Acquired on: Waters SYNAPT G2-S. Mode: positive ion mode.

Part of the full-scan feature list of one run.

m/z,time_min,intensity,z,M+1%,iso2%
141.927,2.00,2.1e2,-,-,-
191.921,2.00,1.5e2,-,-,-
155.967,2.00,1.1e2,-,-,-
154.957,2.00,1.0e2,-,-,-
247.873,2.00,9.0e1,-,-,-
293.825,2.00,8.7e1,-,-,-
280.085,2.01,3.0e2,-,-,-
219.924,2.01,2.9e2,-,-,-
247.880,2.01,2.4e2,-,-,-
98.980,2.01,1.3e2,-,-,-
291.850,2.01,1.2e2,-,-,-
141.976,2.03,2.7e2,-,-,-
175.911,2.03,1.7e2,-,-,-
179.980,2.03,1.6e2,-,-,-
199.170,2.03,1.4e2,-,-,-
118.080,2.03,1.4e2,-,-,-
95.969,2.04,3.2e2,-,-,-
143.951,2.04,2.0e2,-,-,-
181.915,2.04,1.4e2,-,-,-
328.861,2.04,1.4e2,-,-,-
177.939,2.04,9.0e1,-,-,-
117.929,2.05,4.0e2,-,-,-
192.928,2.05,1.9e2,-,-,-
413.242,2.05,1.3e2,-,-,-
71.926,2.05,1.2e2,-,-,-
177.117,2.05,1.2e2,-,-,-
223.898,2.05,1.0e2,-,-,-
217.848,2.06,2.1e2,-,-,-
165.902,2.06,1.3e2,-,-,-
168.945,2.08,2.2e2,-,-,-
234.921,2.08,1.4e2,-,-,-
151.912,2.08,1.3e2,-,-,-
179.054,2.08,9.2e1,-,-,-
140.062,2.08,9.2e1,-,-,-
181.099,2.08,7.3e1,-,-,-
268.894,2.11,2.5e2,-,-,-
150.906,2.11,1.7e2,-,-,-
429.215,2.11,1.6e2,-,-,-
149.015,2.11,1.5e2,-,-,-
166.951,2.11,1.4e2,-,-,-
